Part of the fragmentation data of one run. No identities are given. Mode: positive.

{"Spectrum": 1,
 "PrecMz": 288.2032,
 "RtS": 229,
 "peakList": [[116.050, 7], [121.082, 6], [130.059, 7], [132.081, 8], [144.044, 13], [145.056, 6], [146.062, 7], [147.069, 13], [157.058, 6], [158.058, 16], [159.071, 83], [160.076, 23], [162.063, 13], [163.050, 8], [171.071, 6], [172.076, 46], [175.065, 35], [176.070, 7], [177.048, 11], [184.076, 43], [185.090, 7], [186.089, 19], [188.072, 18], [191.060, 15], [198.097, 30], [199.095, 7], [200.069, 9], [201.083, 6], [205.070, 6], [210.103, 7], [212.119, 7], [219.114, 6], [261.091, 6], [270.193, 22], [271.199, 7], [286.183, 100]]}

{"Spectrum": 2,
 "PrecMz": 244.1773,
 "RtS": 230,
 "peakList": [[130.068, 3], [158.060, 4], [159.070, 100], [160.074, 12], [172.077, 29], [173.082, 11], [175.067, 2], [184.077, 6], [186.066, 3], [242.158, 4]]}

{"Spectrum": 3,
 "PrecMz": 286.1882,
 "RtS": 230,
 "peakList": [[88.078, 8], [103.059, 9], [130.066, 10], [144.039, 10], [147.064, 11], [154.076, 10], [155.075, 7], [158.061, 31], [159.069, 100], [160.070, 20], [162.046, 10], [170.065, 12], [172.076, 47], [174.059, 15], [175.063, 67], [176.070, 18], [178.080, 11], [183.070, 26], [184.075, 31], [186.059, 28], [189.068, 12], [194.912, 7], [198.093, 33], [199.104, 13], [200.094, 10], [202.078, 12], [210.094, 9], [211.102, 9], [221.792, 11], [228.188, 11], [240.146, 9], [244.133, 7], [244.995, 7], [254.185, 8], [270.180, 9], [284.200, 20]]}

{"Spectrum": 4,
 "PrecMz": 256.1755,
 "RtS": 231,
 "peakList": [[142.064, 9], [146.065, 8], [154.069, 8], [159.069, 4], [160.068, 9], [162.058, 7], [168.079, 10], [172.075, 14], [173.080, 6], [174.057, 14], [175.064, 45], [184.078, 25], [185.083, 21], [186.056, 100], [188.076, 8], [198.098, 22], [200.116, 10], [210.094, 8], [213.116, 7], [214.094, 13], [226.132, 8], [256.176, 20]]}

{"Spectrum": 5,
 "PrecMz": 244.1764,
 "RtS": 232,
 "peakList": [[92.058, 3], [120.046, 4], [122.016, 3], [130.073, 3], [131.079, 3], [144.046, 5], [145.058, 3], [146.058, 6], [147.068, 2], [158.061, 6], [159.070, 100], [160.073, 15], [161.078, 8], [168.077, 6], [172.078, 51], [173.085, 12], [175.056, 2], [176.070, 4], [179.051, 3], [184.078, 12], [185.090, 2], [185.970, 5], [186.057, 18], [187.070, 4], [188.071, 3], [199.098, 3], [201.075, 5], [212.066, 4], [242.152, 5]]}

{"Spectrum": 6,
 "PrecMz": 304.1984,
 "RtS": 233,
 "peakList": [[81.069, 5], [114.054, 4], [130.070, 3], [144.046, 5], [148.060, 5], [156.077, 4], [158.061, 2], [159.068, 23], [162.056, 12], [172.078, 3], [173.080, 4], [175.060, 6], [176.070, 16], [183.092, 4], [184.079, 4], [186.081, 3], [188.067, 4], [189.091, 4], [198.087, 5], [199.097, 13], [200.116, 4], [202.088, 12], [212.116, 5], [214.094, 8], [226.152, 3], [226.852, 3], [256.139, 3], [268.162, 4], [270.160, 4], [284.178, 3], [285.199, 6], [286.180, 100], [287.184, 22], [288.182, 3], [302.173, 4], [304.194, 14]]}

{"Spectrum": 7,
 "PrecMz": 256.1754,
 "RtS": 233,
 "peakList": [[132.080, 10], [146.058, 19], [147.038, 10], [158.054, 14], [159.070, 68], [172.078, 50], [175.063, 72], [184.073, 62], [185.084, 15], [186.061, 100], [188.075, 30], [198.091, 23], [199.098, 15], [201.073, 15], [202.084, 16], [256.172, 74]]}

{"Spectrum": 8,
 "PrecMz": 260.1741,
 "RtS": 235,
 "peakList": [[116.051, 3], [130.067, 4], [144.047, 6], [146.062, 8], [147.070, 14], [148.072, 2], [158.060, 12], [159.070, 100], [160.073, 8], [162.056, 18], [163.060, 2], [172.078, 25], [173.083, 4], [175.065, 76], [176.069, 13], [186.093, 28], [187.093, 5], [188.072, 15], [189.077, 3], [200.107, 3], [214.123, 4], [242.158, 3]]}

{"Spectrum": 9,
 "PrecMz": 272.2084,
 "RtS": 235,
 "peakList": [[55.981, 3], [120.046, 2], [131.071, 5], [135.071, 2], [158.060, 5], [159.069, 100], [160.074, 15], [161.083, 2], [162.062, 3], [167.070, 2], [168.079, 6], [172.078, 42], [173.081, 15], [174.088, 4], [175.063, 12], [184.077, 70], [185.084, 27], [186.091, 16], [188.114, 2], [198.092, 6], [213.004, 3], [242.135, 2], [270.187, 72]]}

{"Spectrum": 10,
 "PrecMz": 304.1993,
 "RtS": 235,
 "peakList": [[120.046, 5], [121.033, 2], [130.066, 4], [132.080, 3], [134.058, 3], [146.057, 2], [147.072, 4], [158.066, 3], [159.071, 14], [160.070, 3], [161.081, 3], [172.075, 6], [174.054, 4], [175.064, 25], [176.074, 10], [177.077, 4], [178.046, 3], [179.043, 6], [185.080, 5], [186.061, 2], [188.075, 4], [192.065, 3], [194.102, 5], [196.088, 5], [198.093, 10], [201.084, 7], [202.082, 5], [212.090, 3], [215.094, 3], [230.193, 4], [244.163, 3], [268.162, 4], [286.183, 100], [287.185, 33], [288.198, 3], [302.174, 19]]}

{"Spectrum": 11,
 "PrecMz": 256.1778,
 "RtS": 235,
 "peakList": [[82.065, 10], [82.980, 6], [120.046, 11], [133.078, 8], [145.054, 6], [146.062, 13], [147.099, 9], [158.058, 15], [159.069, 100], [161.101, 9], [162.056, 9], [170.057, 6], [172.076, 39], [173.093, 6], [174.058, 7], [175.065, 70], [176.063, 7], [184.076, 15], [185.084, 18], [186.069, 18], [187.045, 9], [188.070, 18], [198.074, 9], [200.071, 13], [202.096, 8], [203.094, 8], [256.177, 13]]}

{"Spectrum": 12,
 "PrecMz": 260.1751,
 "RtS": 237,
 "peakList": [[130.068, 4], [144.045, 7], [146.062, 5], [147.068, 10], [158.062, 12], [159.070, 100], [160.071, 9], [162.057, 23], [163.060, 3], [172.078, 28], [173.082, 5], [175.065, 54], [176.069, 11], [186.093, 39], [187.096, 6], [188.073, 9], [189.080, 2], [200.106, 5], [214.124, 3], [242.158, 2]]}

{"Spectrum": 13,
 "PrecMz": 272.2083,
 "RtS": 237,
 "peakList": [[145.057, 2], [146.065, 3], [158.065, 6], [159.071, 63], [160.070, 10], [162.065, 3], [168.084, 3], [172.077, 29], [173.083, 7], [174.056, 3], [175.068, 7], [183.074, 4], [184.078, 46], [185.084, 27], [186.090, 11], [187.097, 3], [198.096, 3], [200.101, 3], [202.091, 2], [214.119, 3], [229.171, 3], [270.188, 100]]}

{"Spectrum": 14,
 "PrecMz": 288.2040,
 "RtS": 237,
 "peakList": [[119.070, 4], [144.046, 4], [146.061, 18], [147.065, 11], [150.051, 4], [156.076, 4], [157.049, 3], [158.062, 7], [159.067, 62], [160.073, 8], [162.053, 9], [172.077, 28], [174.051, 3], [175.066, 40], [176.070, 14], [181.027, 4], [183.073, 4], [184.073, 10], [186.072, 4], [188.069, 10], [189.075, 6], [198.094, 14], [199.094, 14], [200.078, 9], [202.090, 7], [211.110, 6], [214.122, 3], [216.151, 5], [226.130, 4], [240.132, 4], [241.243, 4], [254.150, 4], [259.127, 3], [268.172, 15], [270.183, 6], [286.180, 100]]}

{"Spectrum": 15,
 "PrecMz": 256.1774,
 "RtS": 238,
 "peakList": [[115.995, 11], [120.046, 12], [130.066, 28], [131.078, 11], [146.054, 23], [147.072, 17], [158.062, 24], [159.073, 97], [160.075, 15], [161.053, 8], [162.055, 21], [163.057, 14], [170.057, 12], [172.079, 47], [173.086, 15], [174.050, 17], [175.065, 100], [176.078, 16], [182.083, 9], [184.074, 32], [185.080, 27], [186.062, 62], [187.054, 10], [188.074, 12], [198.095, 18], [200.062, 10], [203.121, 12], [228.139, 16], [242.155, 17]]}

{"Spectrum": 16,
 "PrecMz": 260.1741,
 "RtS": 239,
 "peakList": [[130.068, 2], [133.053, 2], [146.062, 15], [147.069, 21], [148.070, 2], [158.063, 4], [159.069, 24], [162.054, 6], [172.078, 7], [173.086, 2], [174.057, 3], [175.065, 100], [176.067, 11], [186.085, 8], [188.073, 19], [189.077, 3], [202.089, 3], [258.185, 7]]}

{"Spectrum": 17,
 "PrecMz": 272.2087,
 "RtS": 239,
 "peakList": [[107.024, 3], [142.064, 3], [144.043, 2], [145.050, 3], [146.064, 3], [147.072, 2], [159.069, 100], [160.071, 9], [168.083, 7], [172.078, 30], [173.083, 12], [175.063, 8], [183.071, 3], [184.078, 56], [185.084, 27], [186.090, 14], [187.108, 2], [188.073, 2], [198.092, 9], [199.095, 3], [214.119, 2], [270.187, 89]]}

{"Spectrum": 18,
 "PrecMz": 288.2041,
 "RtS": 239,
 "peakList": [[115.049, 4], [129.072, 4], [136.043, 4], [144.052, 9], [146.064, 11], [147.068, 9], [153.065, 4], [156.094, 5], [158.059, 12], [159.069, 84], [160.078, 7], [162.055, 11], [171.067, 4], [172.079, 31], [173.084, 8], [174.065, 7], [175.066, 55], [176.069, 17], [177.069, 4], [180.076, 4], [183.070, 10], [184.079, 14], [185.085, 10], [186.088, 25], [188.070, 21], [189.076, 8], [190.082, 4], [196.077, 4], [198.092, 38], [199.095, 15], [201.087, 4], [202.077, 4], [217.098, 5], [226.122, 4], [240.138, 9], [286.183, 100]]}

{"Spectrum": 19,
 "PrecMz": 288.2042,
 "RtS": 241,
 "peakList": [[78.044, 4], [144.047, 6], [146.062, 6], [147.062, 11], [156.078, 11], [158.064, 18], [159.070, 56], [160.075, 17], [162.056, 21], [163.065, 5], [170.091, 3], [172.079, 25], [173.084, 5], [174.059, 6], [175.065, 53], [176.068, 8], [183.070, 10], [184.077, 29], [185.081, 12], [186.060, 22], [187.092, 6], [188.072, 23], [189.077, 13], [196.077, 5], [197.088, 5], [198.095, 36], [199.092, 11], [200.103, 5], [201.082, 9], [202.096, 4], [212.112, 6], [228.136, 3], [240.136, 8], [242.145, 4], [270.184, 12], [286.183, 100]]}

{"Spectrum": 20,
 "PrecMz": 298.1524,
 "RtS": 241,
 "peakList": [[120.913, 13], [130.095, 10], [159.070, 100], [160.072, 19], [170.066, 14], [171.006, 8], [172.078, 47], [173.076, 18], [175.064, 8], [186.092, 6], [196.078, 15], [198.101, 9], [202.108, 10], [209.032, 8], [217.080, 12], [227.130, 10], [245.130, 10], [296.200, 20]]}

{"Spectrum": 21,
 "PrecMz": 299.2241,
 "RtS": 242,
 "peakList": [[145.057, 22], [157.057, 13], [158.057, 13], [159.070, 100], [160.075, 17], [168.085, 11], [172.078, 93], [173.086, 21], [176.074, 17], [184.075, 14], [185.089, 23], [186.105, 12], [196.076, 42], [197.088, 15], [198.114, 17], [210.092, 10], [212.103, 15], [214.122, 15], [220.001, 19], [220.247, 22], [240.264, 17], [256.221, 13], [263.144, 17], [269.102, 16], [286.190, 12], [299.223, 31]]}

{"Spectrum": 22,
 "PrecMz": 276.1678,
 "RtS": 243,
 "peakList": [[68.017, 2], [93.058, 4], [128.985, 4], [132.051, 3], [143.076, 4], [146.062, 12], [147.075, 11], [157.089, 2], [159.070, 14], [160.071, 10], [161.069, 5], [163.059, 4], [172.075, 8], [173.088, 3], [174.065, 3], [175.063, 94], [176.070, 21], [185.063, 4], [186.088, 7], [188.073, 15], [189.073, 9], [190.088, 3], [202.080, 3], [203.088, 3], [216.104, 4], [229.181, 2], [242.105, 3], [243.228, 4], [248.163, 3], [272.196, 4], [273.204, 16], [273.966, 3], [274.184, 100]]}

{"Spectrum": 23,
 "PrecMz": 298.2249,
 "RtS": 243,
 "peakList": [[122.051, 6], [145.058, 5], [146.088, 5], [158.058, 4], [159.071, 81], [160.035, 5], [161.069, 7], [172.075, 57], [173.086, 8], [174.088, 5], [175.090, 8], [178.054, 7], [184.078, 11], [187.097, 7], [193.082, 5], [197.044, 7], [197.106, 4], [198.095, 12], [199.092, 6], [200.112, 8], [202.095, 6], [210.096, 13], [211.101, 9], [212.103, 8], [227.101, 5], [253.260, 5], [257.068, 5], [296.202, 11], [298.222, 100]]}

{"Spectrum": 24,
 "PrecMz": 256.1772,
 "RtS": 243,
 "peakList": [[78.050, 6], [130.066, 6], [146.061, 13], [147.068, 16], [158.066, 5], [159.069, 41], [160.083, 7], [169.095, 9], [172.075, 38], [173.076, 9], [174.059, 14], [175.064, 85], [175.791, 10], [180.872, 9], [183.068, 17], [184.080, 29], [185.083, 16], [185.149, 9], [186.058, 100], [186.168, 4], [187.103, 7], [188.069, 26], [189.088, 9], [198.110, 7], [200.072, 14], [201.082, 6], [203.094, 5], [212.112, 7], [237.103, 7], [240.136, 6], [256.174, 21]]}

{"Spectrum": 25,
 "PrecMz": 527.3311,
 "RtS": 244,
 "peakList": [[210.102, 5], [211.139, 10], [223.075, 5], [256.170, 4], [258.177, 7], [258.276, 7], [259.209, 5], [260.041, 5], [260.167, 11], [268.193, 4], [270.186, 100], [271.195, 8], [272.203, 24], [274.736, 5], [333.343, 11], [357.178, 10], [358.187, 9], [372.105, 11], [381.270, 22], [382.281, 4]]}

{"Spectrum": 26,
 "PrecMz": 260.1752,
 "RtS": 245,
 "peakList": [[146.063, 12], [147.069, 21], [175.066, 100], [176.069, 12], [188.073, 17], [189.079, 5]]}

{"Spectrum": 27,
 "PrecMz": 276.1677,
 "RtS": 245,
 "peakList": [[131.071, 3], [146.065, 7], [147.069, 12], [159.070, 20], [160.071, 3], [162.063, 5], [172.079, 6], [173.080, 3], [174.060, 3], [175.064, 80], [176.068, 11], [178.060, 2], [184.075, 3], [187.080, 4], [188.073, 26], [189.084, 3], [190.100, 2], [202.087, 17], [214.085, 3], [215.131, 2], [216.104, 2], [242.155, 3], [244.123, 3], [272.196, 2], [273.204, 17], [274.186, 100], [276.166, 17]]}

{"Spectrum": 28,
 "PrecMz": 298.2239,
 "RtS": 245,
 "peakList": [[130.051, 7], [146.065, 9], [159.068, 100], [160.088, 9], [164.158, 7], [171.090, 8], [172.078, 70], [176.120, 12], [183.069, 10], [184.084, 7], [186.099, 10], [198.092, 8], [199.089, 9], [200.116, 7], [216.104, 7], [224.123, 8], [244.173, 8], [296.204, 6]]}

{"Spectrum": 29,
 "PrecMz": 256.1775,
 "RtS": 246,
 "peakList": [[103.059, 7], [104.051, 6], [130.066, 12], [146.065, 12], [147.070, 19], [158.058, 7], [159.069, 49], [160.079, 5], [172.075, 44], [173.088, 9], [174.054, 19], [175.064, 100], [176.072, 5], [184.081, 21], [185.087, 35], [186.055, 69], [187.062, 6], [188.073, 36], [198.092, 5], [199.098, 6], [199.972, 4], [202.082, 13], [214.085, 5], [243.059, 5], [256.178, 38]]}

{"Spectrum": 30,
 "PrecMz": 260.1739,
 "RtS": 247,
 "peakList": [[130.068, 2], [146.061, 10], [147.069, 21], [148.070, 2], [159.068, 3], [162.055, 3], [172.077, 2], [175.065, 100], [176.068, 14], [188.071, 17], [189.077, 4], [258.179, 4]]}

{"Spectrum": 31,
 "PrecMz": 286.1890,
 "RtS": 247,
 "peakList": [[92.052, 4], [130.068, 14], [131.085, 3], [146.059, 8], [156.078, 12], [158.059, 29], [159.069, 100], [160.075, 19], [162.059, 32], [171.073, 4], [172.075, 32], [173.080, 13], [174.055, 8], [175.062, 72], [176.072, 10], [183.064, 13], [184.076, 54], [185.078, 14], [186.063, 24], [187.064, 9], [188.072, 17], [189.081, 4], [196.080, 15], [198.093, 66], [199.096, 12], [200.076, 5], [201.077, 9], [202.097, 3], [210.092, 4], [212.105, 11], [216.113, 8], [226.118, 10], [240.144, 12], [254.150, 5], [270.187, 7], [284.202, 23]]}

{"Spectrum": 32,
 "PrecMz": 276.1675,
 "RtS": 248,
 "peakList": [[103.052, 3], [129.072, 2], [146.061, 10], [147.073, 11], [148.074, 2], [158.057, 3], [159.066, 12], [172.074, 8], [174.059, 5], [175.063, 100], [176.067, 18], [178.045, 3], [186.095, 10], [187.094, 3], [188.070, 15], [189.079, 9], [190.082, 3], [200.112, 2], [201.112, 3], [202.090, 10], [216.094, 2], [218.924, 2], [242.164, 3], [248.163, 2], [273.207, 20], [274.184, 88]]}

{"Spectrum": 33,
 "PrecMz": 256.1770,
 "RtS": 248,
 "peakList": [[130.066, 11], [146.060, 16], [147.070, 17], [158.060, 11], [159.069, 86], [160.078, 15], [162.057, 12], [168.084, 9], [169.086, 7], [172.076, 31], [173.079, 32], [174.061, 12], [175.065, 57], [176.095, 5], [184.079, 65], [185.083, 59], [186.056, 100], [187.040, 5], [188.064, 11], [192.064, 12], [198.083, 9], [199.090, 4], [202.077, 8], [216.103, 6], [228.110, 6]]}

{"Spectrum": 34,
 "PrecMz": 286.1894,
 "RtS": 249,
 "peakList": [[116.060, 5], [120.045, 5], [146.061, 16], [147.069, 5], [156.078, 6], [158.062, 19], [159.070, 100], [160.076, 13], [162.056, 34], [168.030, 4], [168.081, 5], [172.079, 25], [173.081, 7], [174.059, 9], [175.063, 55], [176.068, 9], [183.067, 21], [184.076, 42], [185.081, 16], [186.083, 12], [187.063, 6], [188.073, 13], [196.084, 4], [198.094, 66], [199.099, 8], [200.076, 19], [201.084, 7], [202.085, 6], [212.112, 11], [213.115, 5], [214.118, 4], [226.124, 6], [240.137, 5], [268.174, 4], [270.186, 6], [284.202, 20]]}

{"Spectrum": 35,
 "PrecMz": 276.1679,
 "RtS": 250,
 "peakList": [[130.066, 3], [146.062, 13], [147.071, 9], [148.067, 3], [159.072, 15], [160.071, 4], [172.081, 2], [173.086, 3], [174.060, 6], [175.064, 100], [176.068, 18], [186.087, 4], [188.072, 19], [189.075, 3], [202.086, 17], [203.087, 2], [212.037, 2], [216.105, 4], [273.205, 10], [274.183, 61]]}

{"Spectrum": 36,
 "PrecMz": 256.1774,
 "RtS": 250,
 "peakList": [[105.074, 5], [117.054, 6], [118.070, 4], [120.045, 5], [130.066, 5], [132.080, 10], [140.050, 4], [146.063, 16], [147.068, 9], [158.057, 5], [159.068, 96], [161.085, 5], [172.076, 72], [173.086, 11], [174.053, 4], [175.066, 22], [176.069, 4], [177.035, 7], [184.077, 16], [185.085, 11], [185.985, 5], [186.055, 100], [186.191, 3], [187.053, 6], [188.075, 4], [192.062, 4], [201.072, 9], [202.095, 8], [212.097, 3], [214.084, 5], [222.123, 4], [231.929, 4]]}

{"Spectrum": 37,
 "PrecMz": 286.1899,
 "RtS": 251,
 "peakList": [[116.054, 5], [129.072, 6], [130.064, 10], [132.046, 13], [144.052, 7], [145.052, 7], [146.059, 9], [156.080, 9], [158.061, 17], [159.070, 100], [160.075, 36], [162.057, 21], [168.083, 4], [171.065, 7], [172.079, 25], [173.078, 6], [174.058, 14], [175.065, 59], [176.070, 18], [183.068, 20], [184.078, 77], [185.085, 22], [186.074, 7], [187.067, 5], [188.071, 17], [189.080, 9], [198.093, 64], [199.099, 17], [200.078, 13], [212.113, 13], [214.124, 6], [224.107, 6], [226.126, 7], [240.138, 13], [268.168, 5], [284.199, 24]]}

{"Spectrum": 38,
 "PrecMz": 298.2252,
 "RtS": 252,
 "peakList": [[130.933, 4], [158.062, 5], [159.071, 49], [160.074, 9], [163.057, 5], [169.086, 5], [172.077, 53], [173.084, 12], [177.044, 3], [184.081, 2], [185.083, 5], [188.075, 5], [189.091, 4], [199.094, 7], [200.058, 7], [203.093, 3], [212.103, 5], [216.113, 4], [226.118, 5], [230.137, 3], [240.146, 3], [245.120, 4], [296.204, 10], [298.221, 100]]}

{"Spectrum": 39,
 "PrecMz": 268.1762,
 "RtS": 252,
 "peakList": [[130.068, 2], [159.070, 38], [160.076, 4], [168.083, 11], [172.077, 24], [173.087, 3], [183.068, 2], [184.078, 100], [185.085, 51], [186.093, 10], [198.091, 13], [199.098, 3]]}

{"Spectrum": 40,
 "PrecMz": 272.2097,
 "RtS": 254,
 "peakList": [[130.068, 2], [158.063, 3], [159.071, 88], [160.075, 12], [162.058, 2], [168.084, 11], [170.057, 3], [172.079, 36], [173.084, 12], [175.064, 8], [184.078, 69], [185.085, 31], [186.091, 14], [188.075, 2], [198.093, 8], [200.104, 3], [270.189, 100]]}

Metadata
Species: Pseudomonas aeruginosa
Mass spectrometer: microTOF LC
Study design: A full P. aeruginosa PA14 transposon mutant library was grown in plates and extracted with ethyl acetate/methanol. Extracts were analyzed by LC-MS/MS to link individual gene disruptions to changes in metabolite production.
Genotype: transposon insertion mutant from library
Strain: PA14
Extract: ethyl acetate/methanol
Project: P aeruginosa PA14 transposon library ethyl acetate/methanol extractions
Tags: proteomics
